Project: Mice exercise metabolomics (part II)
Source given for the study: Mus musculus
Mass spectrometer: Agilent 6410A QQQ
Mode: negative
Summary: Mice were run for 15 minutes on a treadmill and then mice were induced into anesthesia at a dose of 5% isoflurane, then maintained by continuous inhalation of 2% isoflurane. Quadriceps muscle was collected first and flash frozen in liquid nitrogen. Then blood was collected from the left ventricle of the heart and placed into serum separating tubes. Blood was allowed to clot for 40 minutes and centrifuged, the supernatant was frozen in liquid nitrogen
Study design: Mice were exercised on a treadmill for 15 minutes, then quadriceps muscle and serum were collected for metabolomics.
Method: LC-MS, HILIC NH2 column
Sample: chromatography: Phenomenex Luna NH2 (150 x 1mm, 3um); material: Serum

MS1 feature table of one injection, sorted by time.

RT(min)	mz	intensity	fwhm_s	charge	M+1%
21.97	59.016	1.2e3	21	-	-
21.97	318.888	9.4e2	47	-	-
21.99	255.824	1.0e3	21	-	-
21.99	289.913	8.3e2	28	-	-
21.99	234.996	7.1e2	12	-	-
22.02	156.949	1.7e3	26	-	-
22.02	880.022	1.0e3	167	-	-
22.04	285.104	1.3e3	19	-	-
22.04	297.830	1.2e3	11	-	-
22.04	366.894	1.1e3	41	-	-
22.05	314.908	1.5e3	16	-	-
22.09	310.910	1.8e3	5	-	-
22.09	176.988	1.0e3	6	-	-
22.09	274.890	9.8e2	8	-	-
22.09	380.912	9.0e2	10	-	-
22.09	880.029	8.7e2	17	-	-
22.09	255.829	8.1e2	10	-	-
22.10	141.024	8.8e2	7	-	-
22.12	337.906	1.6e3	7	-	-
22.12	152.946	1.1e3	11	-	-
22.12	285.054	8.5e2	13	-	-
22.12	372.976	7.7e2	17	-	-
22.12	449.297	7.2e2	25	-	-
22.14	176.052	1.7e3	11	-	-
22.14	157.129	1.4e3	11	-	-
22.14	233.050	1.1e3	13	-	-
22.14	122.974	1.0e3	52	-	-
22.14	257.826	8.7e2	13	-	-
22.15	176.934	8.3e2	13	-	-
22.15	115.079	7.1e2	12	-	-
22.17	156.952	1.5e3	28	-	-
22.17	198.962	1.5e3	6	-	-
22.17	134.978	9.4e2	9	-	-
22.17	143.113	9.4e2	10	-	-
22.17	171.141	8.2e2	9	-	-
22.19	177.046	1.1e3	19	-	-
22.19	503.285	9.0e2	7	-	-
22.19	261.063	8.6e2	8	-	-
22.19	433.302	8.5e2	12	-	-
22.19	293.897	7.3e2	21	-	-
22.20	276.936	1.6e3	69	-	-
22.20	186.976	1.0e3	8	-	-
22.20	193.061	1.0e3	7	-	-
22.20	256.240	7.3e2	7	-	-
22.22	249.039	1.1e3	5	-	-
22.22	358.884	7.8e2	25	-	-
22.24	260.922	1.1e3	19	-	-
22.24	174.061	7.6e2	11	-	-
22.24	331.922	7.2e2	13	-	-
22.25	230.919	1.7e3	11	-	-
22.25	214.919	1.6e3	25	-	-
22.25	196.909	1.4e3	21	-	-
22.25	152.943	1.2e3	27	-	-
22.25	134.974	9.1e2	7	-	-
22.27	332.919	1.6e3	91	-	-
22.27	398.865	8.0e2	17	-	-
22.27	176.981	7.2e2	4	-	-
22.27	294.896	7.0e2	18	-	-
22.29	299.824	1.1e3	32	-	-
22.34	503.280	8.4e2	48	-	-
22.35	134.977	1.1e3	15	-	-
22.35	257.823	1.1e3	6	-	-
22.35	191.025	8.9e2	24	-	-
22.37	233.050	1.2e3	11	-	-
22.37	177.043	8.2e2	12	-	-
22.37	325.026	7.5e2	12	-	-
22.39	297.830	1.1e3	8	-	-
22.39	331.925	8.1e2	12	-	-
22.40	433.298	8.8e2	79	-	-
22.40	219.850	7.5e2	53	-	-
22.42	440.878	1.5e3	20	-	-
22.42	297.825	1.2e3	27	-	-
22.42	257.826	1.0e3	7	-	-
22.42	318.892	8.4e2	9	-	-
22.44	186.979	1.2e3	31	-	-
22.44	261.064	1.1e3	10	-	-
22.45	209.939	1.7e3	69	-	-
22.45	318.886	1.1e3	13	-	-
22.45	255.826	7.8e2	14	-	-
22.45	372.976	7.6e2	9	-	-
22.47	233.043	1.4e3	6	-	-
22.47	316.888	9.1e2	29	-	-
22.47	141.019	9.0e2	10	-	-
22.47	137.939	8.3e2	22	-	-
22.49	260.926	1.2e3	9	-	-
22.49	193.061	1.0e3	9	-	-
22.49	209.073	9.3e2	27	-	-
22.50	352.861	9.8e2	69	-	-
22.50	350.862	8.5e2	54	-	-
22.50	174.061	7.3e2	10	-	-
22.52	186.976	1.4e3	7	-	-
22.52	487.286	1.1e3	65	-	-
22.52	313.913	1.1e3	17	-	-
22.52	356.994	7.0e2	21	-	-
22.54	230.918	1.8e3	11	-	-
22.55	372.971	6.9e2	9	-	-
22.57	253.021	9.0e2	29	-	-
22.57	439.874	8.4e2	9	-	-
22.57	414.874	7.2e2	8	-	-
22.57	477.267	7.0e2	20	-	-
22.62	366.895	1.2e3	16	-	-
22.62	256.241	9.5e2	36	-	-
22.62	414.882	8.1e2	7	-	-
22.65	249.043	1.6e3	10	-	-
22.65	186.978	1.3e3	11	-	-
22.65	98.960	9.5e2	12	-	-
22.65	289.912	8.3e2	26	-	-
22.65	331.927	7.3e2	12	-	-
22.67	208.074	1.7e3	14	-	-
22.69	157.127	1.4e3	15	-	-
22.69	331.922	1.0e3	23	-	-
22.69	152.942	1.0e3	13	-	-
22.69	134.976	9.6e2	14	-	-
22.70	297.827	1.4e3	30	-	-
22.70	248.980	1.3e3	5	-	-
22.70	152.947	1.0e3	13	-	-
22.70	257.824	7.6e2	16	-	-
22.70	261.065	7.4e2	9	-	-
22.72	285.054	8.3e2	14	-	-
22.74	193.060	1.1e3	10	-	-
22.74	160.845	7.8e2	11	-	-
22.75	196.911	1.2e3	7	-	-
22.75	248.051	8.1e2	10	-	-
22.75	134.980	7.8e2	12	-	-
22.77	313.914	1.1e3	18	-	-
22.77	176.986	9.8e2	35	-	-
22.79	397.869	1.2e3	45	-	-
22.79	173.083	8.6e2	18	-	-
22.79	191.025	7.5e2	10	-	-
22.80	705.995	8.8e2	61	-	-
22.80	174.067	8.2e2	6	-	-
22.80	192.073	7.6e2	9	-	-
22.82	287.917	1.7e3	16	-	-
22.82	285.103	1.5e3	33	-	-
22.84	156.951	1.8e3	19	-	-
22.84	474.846	1.4e3	52	-	-
22.84	177.044	9.7e2	14	-	-
22.84	59.017	7.7e2	14	-	-
22.84	294.893	7.3e2	32	-	-
22.85	332.923	1.6e3	18	-	-
22.85	260.923	1.3e3	20	-	-
22.85	316.887	8.1e2	13	-	-
22.85	299.820	7.9e2	6	-	-
22.87	193.057	9.8e2	7	-	-
22.87	414.879	9.3e2	9	-	-
22.87	395.868	8.9e2	4	-	-
22.90	338.904	1.6e3	9	-	-
22.94	233.048	1.3e3	14	-	-
22.94	260.925	1.1e3	6	-	-
22.95	313.911	1.0e3	14	-	-
22.95	138.942	7.2e2	9	-	-
22.97	338.899	1.8e3	99	-	-
22.97	186.977	1.7e3	14	-	-
22.97	316.893	9.3e2	13	-	-
22.97	255.825	9.2e2	7	-	-
22.97	441.875	8.2e2	71	-	-
22.97	379.912	6.9e2	54	-	-
22.99	157.126	1.6e3	7	-	-
22.99	285.101	1.5e3	4	-	-
22.99	176.983	9.8e2	7	-	-
22.99	318.888	9.8e2	21	-	-
22.99	442.873	9.3e2	67	-	-
22.99	173.080	8.8e2	5	-	-
23.00	395.866	7.7e2	7	-	-
23.02	366.894	1.3e3	55	-	-
23.02	115.080	9.2e2	15	-	-
23.02	500.839	7.0e2	23	-	-
23.04	261.060	1.1e3	7	-	-
23.04	177.043	8.7e2	7	-	-
23.04	394.859	7.2e2	50	-	-
23.05	283.270	1.4e3	33	-	-
23.05	174.062	7.9e2	6	-	-
23.07	329.927	9.6e2	55	-	-
23.09	260.923	1.2e3	10	-	-
23.09	285.051	9.8e2	12	-	-
23.09	299.822	8.0e2	18	-	-
23.09	254.912	7.0e2	14	-	-
23.10	249.043	1.5e3	28	-	-
23.10	98.958	8.0e2	5	-	-
23.12	248.978	1.2e3	12	-	-
23.12	191.025	1.0e3	7	-	-
23.12	176.936	8.0e2	4	-	-
23.14	156.951	1.7e3	8	-	-
23.14	276.936	1.1e3	18	-	-
23.14	318.892	9.5e2	6	-	-
23.14	211.935	8.0e2	21	-	-
23.15	255.827	8.7e2	37	-	-
23.15	487.288	8.2e2	50	-	-
23.15	212.935	6.8e2	10	-	-
23.17	253.023	9.8e2	14	-	-
23.17	290.907	8.3e2	46	-	-
23.19	442.868	7.0e2	8	-	-
23.20	414.882	9.7e2	22	-	-
23.20	138.942	9.0e2	12	-	-
23.22	274.888	1.2e3	7	-	-
23.22	177.047	8.6e2	14	-	-
23.24	134.978	1.0e3	7	-	-
23.24	138.943	7.7e2	32	-	-
23.24	275.111	7.4e2	17	-	-
23.25	276.936	1.4e3	14	-	-
23.25	143.110	1.2e3	16	-	-
23.25	329.923	8.9e2	16	-	-
23.27	171.142	8.2e2	40	-	-
23.27	370.873	8.1e2	32	-	-
23.27	176.987	7.6e2	14	-	-
23.27	197.812	6.9e2	27	-	-
23.29	287.917	1.8e3	16	-	-
23.29	193.060	1.2e3	7	-	-
23.29	141.021	8.3e2	24	-	-
23.30	325.022	9.6e2	31	-	-
23.30	352.859	8.2e2	11	-	-
23.32	289.914	1.0e3	14	-	-
23.34	311.912	1.6e3	167	-	-
23.34	397.869	1.3e3	47	-	-
23.34	248.975	1.1e3	30	-	-
23.34	350.858	8.6e2	17	-	-
23.34	122.972	8.3e2	46	-	-
23.39	331.923	1.1e3	29	-	-
23.39	316.886	8.5e2	7	-	-
23.39	176.936	8.2e2	12	-	-
23.40	318.889	1.1e3	12	-	-
23.40	439.879	1.1e3	67	-	-
23.42	157.126	1.3e3	18	-	-
23.42	59.017	1.1e3	67	-	-
23.42	209.071	9.7e2	41	-	-
23.44	134.977	1.0e3	22	-	-
23.44	253.022	9.5e2	5	-	-
23.44	325.028	7.1e2	11	-	-
23.45	152.943	1.4e3	63	-	-
23.45	176.986	1.3e3	17	-	-
23.45	398.866	1.1e3	79	-	-
23.47	356.998	6.9e2	15	-	-
23.50	198.959	1.5e3	34	-	-
23.50	276.939	1.3e3	10	-	-
23.50	248.980	9.0e2	15	-	-
23.50	265.042	6.8e2	14	-	-
23.52	395.871	9.8e2	39	-	-
23.52	500.838	6.9e2	27	-	-
23.54	395.876	1.1e3	14	-	-
23.54	176.933	1.0e3	16	-	-
23.55	274.886	1.4e3	21	-	-
23.55	331.923	1.1e3	48	-	-
23.55	250.983	6.9e2	6	-	-
23.57	177.044	1.0e3	41	-	-
23.59	214.919	1.7e3	44	-	-
23.59	177.048	9.8e2	10	-	-
23.59	248.050	7.5e2	12	-	-
23.60	249.042	1.7e3	45	-	-
23.60	414.883	1.0e3	9	-	-
23.60	350.865	9.0e2	61	-	-
23.60	299.825	8.3e2	37	-	-
23.62	316.889	9.7e2	11	-	-
23.62	329.929	9.0e2	24	-	-
23.62	325.021	8.2e2	26	-	-
23.65	233.046	1.5e3	10	-	-
23.65	212.931	8.6e2	11	-	-
23.67	311.914	1.6e3	50	-	-
23.67	289.913	1.2e3	10	-	-
23.69	186.977	1.6e3	47	-	-
23.69	257.824	7.5e2	21	-	-
23.70	352.863	1.1e3	33	-	-
23.70	398.863	9.8e2	8	-	-
23.70	318.888	9.3e2	5	-	-
23.74	442.872	8.7e2	36	-	-
23.74	289.917	8.4e2	8	-	-
23.75	332.921	1.6e3	36	-	-
23.75	193.061	1.0e3	7	-	-
23.75	316.886	9.3e2	15	-	-
23.75	122.974	8.5e2	15	-	-
23.79	283.273	1.5e3	10	-	-
23.79	358.884	1.0e3	24	-	-
23.79	412.835	7.1e2	9	-	-
23.80	209.069	7.9e2	13	-	-
23.84	276.935	1.4e3	28	-	-
23.84	370.871	9.5e2	12	-	-
23.84	134.980	8.6e2	8	-	-
23.84	191.024	7.5e2	7	-	-
23.85	193.058	1.0e3	12	-	-
23.85	253.023	9.7e2	26	-	-
23.85	329.925	9.5e2	23	-	-
23.85	176.935	8.1e2	18	-	-
23.87	233.049	1.3e3	26	-	-
23.87	285.051	1.3e3	4	-	-
23.87	518.849	1.2e3	8	-	-
23.87	352.859	9.6e2	10	-	-
23.87	356.997	8.8e2	20	-	-
23.87	394.866	7.0e2	10	-	-
23.89	299.824	9.1e2	26	-	-
23.89	211.933	7.6e2	13	-	-
23.89	503.280	7.2e2	64	-	-
23.90	274.883	1.7e3	11	-	-
23.90	358.882	8.8e2	29	-	-
23.90	141.021	7.4e2	15	-	-
23.90	171.142	6.9e2	8	-	-
23.92	138.942	7.0e2	9	-	-
23.94	233.045	1.2e3	7	-	-
23.94	143.113	1.1e3	40	-	-
23.95	209.937	1.5e3	12	-	-
23.95	518.853	1.2e3	116	-	-
23.95	248.975	9.8e2	12	-	-
23.95	289.911	9.3e2	14	-	-
23.95	174.060	6.9e2	10	-	-
23.97	313.912	1.1e3	21	-	-
23.99	318.888	1.1e3	14	-	-
23.99	137.942	7.2e2	28	-	-
24.00	339.037	7.4e2	29	-	-
24.04	209.941	1.3e3	4	-	-
24.04	439.880	1.2e3	93	-	-
24.04	294.899	8.6e2	5	-	-
24.05	289.915	8.2e2	10	-	-
24.07	276.940	1.3e3	11	-	-
24.07	370.875	7.3e2	4	-	-
24.09	214.919	1.7e3	13	-	-
24.09	196.912	1.5e3	34	-	-
24.10	198.962	1.3e3	9	-	-
24.10	325.026	8.7e2	14	-	-
24.10	134.975	8.3e2	23	-	-
24.12	261.062	1.2e3	16	-	-
24.12	705.995	8.2e2	91	-	-
24.14	196.907	1.4e3	11	-	-
24.14	263.056	7.3e2	10	-	-
24.15	233.047	1.6e3	13	-	-
24.15	283.272	1.5e3	11	-	-
24.15	274.886	1.5e3	23	-	-
24.15	273.891	7.1e2	18	-	-
24.15	254.961	7.0e2	42	-	-
24.17	283.267	1.2e3	10	-	-
24.17	370.874	9.7e2	8	-	-
24.19	193.057	1.0e3	12	-	-
24.19	294.896	8.6e2	12	-	-
24.19	141.019	8.0e2	11	-	-
24.19	122.976	7.1e2	16	-	-
24.20	297.827	1.2e3	69	-	-
24.20	475.847	7.8e2	31	-	-
24.20	316.895	7.4e2	10	-	-
24.22	249.040	1.6e3	10	-	-
24.22	395.871	1.3e3	80	-	-
24.22	352.862	1.0e3	18	-	-
24.22	137.939	7.8e2	32	-	-
24.24	350.859	7.4e2	8	-	-
24.25	366.896	1.2e3	14	-	-
24.25	253.021	1.2e3	11	-	-
24.27	293.895	1.1e3	66	-	-
24.27	177.046	1.0e3	24	-	-
24.27	134.979	9.9e2	19	-	-
24.27	316.891	8.9e2	26	-	-
24.27	372.976	8.5e2	53	-	-
24.29	398.865	1.1e3	33	-	-
24.30	261.059	1.2e3	13	-	-
24.30	958.973	1.1e3	165	-	-
24.32	157.126	1.4e3	21	-	-
24.32	318.887	9.7e2	6	-	-
24.32	174.063	8.6e2	43	-	-
24.32	255.825	7.0e2	28	-	-
24.34	249.045	1.7e3	12	-	-
24.34	332.924	1.7e3	8	-	-
24.34	331.927	9.4e2	8	-	-
24.34	195.038	7.0e2	14	-	-
24.35	311.915	1.6e3	39	-	-
24.35	198.962	1.4e3	9	-	-
24.35	398.869	1.1e3	15	-	-
24.35	412.828	7.0e2	41	-	-
24.37	98.955	8.1e2	18	-	-
24.37	500.843	7.7e2	36	-	-
24.39	248.975	1.0e3	20	-	-
24.40	260.927	1.5e3	15	-	-
24.40	294.896	8.7e2	20	-	-
24.40	289.917	7.8e2	6	-	-
24.40	248.053	7.0e2	27	-	-
24.42	260.923	1.7e3	93	-	-
24.42	350.859	7.5e2	14	-	-
24.42	235.000	6.9e2	6	-	-
24.44	261.062	1.2e3	23	-	-
24.45	176.931	1.1e3	13	-	-
24.47	176.985	9.8e2	6	-	-
24.47	141.021	7.2e2	26	-	-
24.49	253.025	1.1e3	17	-	-
24.49	248.979	1.1e3	18	-	-
24.49	358.882	9.0e2	13	-	-
24.50	274.882	1.3e3	20	-	-
24.50	253.020	1.2e3	9	-	-
24.50	398.865	1.1e3	43	-	-
24.50	331.919	9.0e2	12	-	-
24.54	256.238	6.9e2	7	-	-
24.55	352.859	1.1e3	12	-	-
24.55	191.025	6.9e2	60	-	-
24.57	318.888	1.1e3	10	-	-
24.57	316.887	9.0e2	17	-	-
24.59	186.979	1.6e3	68	-	-
24.60	313.913	1.6e3	16	-	-
24.60	177.044	1.3e3	37	-	-
24.60	157.129	1.2e3	13	-	-
24.60	275.112	7.0e2	17	-	-
24.62	370.871	1.2e3	49	-	-
24.62	350.864	1.0e3	6	-	-
24.62	176.986	8.5e2	12	-	-
24.64	193.062	1.2e3	6	-	-
24.64	500.842	9.5e2	74	-	-
24.65	297.827	1.2e3	49	-	-
24.65	518.856	1.0e3	11	-	-
